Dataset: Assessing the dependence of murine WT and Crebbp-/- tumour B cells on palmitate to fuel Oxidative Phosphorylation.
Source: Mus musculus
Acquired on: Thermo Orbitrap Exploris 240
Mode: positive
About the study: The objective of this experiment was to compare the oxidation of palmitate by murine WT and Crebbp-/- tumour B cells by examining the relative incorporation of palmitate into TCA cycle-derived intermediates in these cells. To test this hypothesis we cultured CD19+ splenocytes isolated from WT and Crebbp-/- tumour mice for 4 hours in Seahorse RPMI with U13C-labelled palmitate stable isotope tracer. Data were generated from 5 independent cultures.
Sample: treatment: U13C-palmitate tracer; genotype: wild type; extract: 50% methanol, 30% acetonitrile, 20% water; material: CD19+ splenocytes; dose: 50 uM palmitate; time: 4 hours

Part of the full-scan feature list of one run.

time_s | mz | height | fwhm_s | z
574 | 589.045 | 8.6e4 | 8 | 1
574 | 255.232 | 5.2e4 | 112 | -
574 | 212.052 | 4.4e4 | 31 | -
575 | 584.089 | 3.4e5 | 8 | 1
575 | 405.010 | 1.6e5 | 9 | 1
575 | 665.040 | 5.7e4 | 8 | -
576 | 194.085 | 6.5e5 | 7 | -
576 | 212.090 | 3.0e5 | 13 | -
576 | 357.934 | 1.1e5 | 49 | -
576 | 460.868 | 5.0e4 | 29 | -
576 | 316.895 | 4.3e4 | 62 | -
576 | 639.125 | 4.3e4 | 51 | -
577 | 332.885 | 9.1e4 | 58 | -
577 | 570.795 | 7.8e4 | 32 | -
577 | 648.798 | 6.2e4 | 28 | -
577 | 569.964 | 6.8e4 | 30 | -
578 | 112.087 | 9.3e5 | 13 | -
578 | 550.821 | 5.9e4 | 33 | -
578 | 222.149 | 4.1e4 | 25 | -
579 | 332.054 | 1.2e5 | 88 | -
579 | 436.866 | 9.8e4 | 45 | -
579 | 100.074 | 4.5e4 | 16 | -
580 | 212.088 | 2.7e5 | 46 | -
580 | 380.858 | 1.8e5 | 49 | -
580 | 452.844 | 9.8e4 | 51 | -
580 | 396.861 | 7.6e4 | 36 | -
580 | 418.843 | 7.1e4 | 32 | -
581 | 478.835 | 1.3e5 | 38 | -
582 | 104.107 | 5.4e5 | 4 | -
582 | 240.925 | 1.4e5 | 61 | -
582 | 373.912 | 1.0e5 | 57 | -
582 | 472.818 | 5.3e4 | 47 | -
583 | 489.998 | 7.0e4 | 59 | -
583 | 456.841 | 5.5e4 | 30 | -
583 | 527.995 | 4.6e4 | 43 | -
584 | 364.065 | 1.2e5 | 11 | -
585 | 422.036 | 1.7e5 | 14 | 1
585 | 426.991 | 4.6e4 | 13 | -
585 | 549.990 | 4.6e4 | 51 | -
586 | 215.094 | 1.3e5 | 16 | -
586 | 458.861 | 4.8e4 | 33 | -
586 | 316.961 | 4.1e4 | 95 | -
586 | 175.133 | 4.1e4 | 35 | -
587 | 212.137 | 5.5e4 | 51 | -
588 | 543.973 | 4.7e4 | 27 | -
588 | 500.817 | 4.1e4 | 50 | -
589 | 194.085 | 7.3e5 | 9 | -
589 | 242.642 | 4.1e5 | 11 | 2
589 | 530.989 | 5.0e4 | 21 | -
589 | 226.107 | 4.7e4 | 52 | -
591 | 605.980 | 9.7e4 | 20 | -
591 | 510.008 | 7.7e4 | 20 | -
591 | 618.449 | 4.3e4 | 6 | -
591 | 741.904 | 4.2e4 | 20 | -
592 | 529.985 | 3.2e5 | 29 | -
592 | 529.973 | 1.3e5 | 26 | -
592 | 725.925 | 8.8e4 | 23 | 1
592 | 98.071 | 8.5e4 | 9 | -
593 | 617.823 | 1.4e5 | 5 | 2
593 | 525.030 | 4.4e4 | 15 | -
594 | 212.090 | 3.9e5 | 10 | -
594 | 136.062 | 2.2e5 | 60 | -
594 | 215.094 | 1.5e5 | 43 | -
595 | 617.698 | 7.0e4 | 36 | -
595 | 744.083 | 5.8e4 | 10 | -
596 | 509.007 | 2.1e5 | 22 | -
596 | 618.074 | 1.5e5 | 15 | -
596 | 452.013 | 9.6e4 | 45 | -
596 | 705.940 | 7.8e4 | 19 | -
596 | 747.908 | 4.9e4 | 30 | -
596 | 551.967 | 4.4e4 | 32 | -
597 | 570.999 | 1.1e5 | 25 | -
597 | 198.622 | 8.9e4 | 52 | -
598 | 212.139 | 4.8e4 | 8 | -
598 | 567.970 | 4.1e4 | 22 | -
599 | 617.949 | 1.9e5 | 17 | -
599 | 719.091 | 1.0e5 | 21 | -
599 | 338.342 | 7.0e4 | 193 | -
600 | 360.884 | 4.5e4 | 60 | -
601 | 278.910 | 6.1e4 | 38 | -
602 | 212.099 | 6.1e5 | 6 | -
602 | 706.226 | 1.1e5 | 32 | -
602 | 199.128 | 1.0e5 | 48 | -
603 | 194.085 | 7.5e5 | 10 | -
603 | 198.120 | 2.9e5 | 68 | -
603 | 249.072 | 4.1e4 | 7 | -
604 | 291.082 | 1.8e5 | 7 | -
604 | 313.064 | 8.9e4 | 7 | -
604 | 212.110 | 5.3e4 | 17 | -
604 | 134.045 | 4.4e4 | 9 | -
604 | 206.138 | 4.1e4 | 15 | -
604 | 618.199 | 1.1e5 | 15 | -
604 | 290.072 | 4.0e4 | 87 | -
605 | 706.083 | 1.3e5 | 23 | -
605 | 212.052 | 5.5e4 | 115 | -
606 | 706.513 | 7.1e4 | 15 | -
606 | 404.026 | 6.6e4 | 12 | -
607 | 823.763 | 4.2e4 | 21 | -
607 | 202.107 | 4.0e4 | 167 | -
608 | 238.038 | 9.5e4 | 7 | -
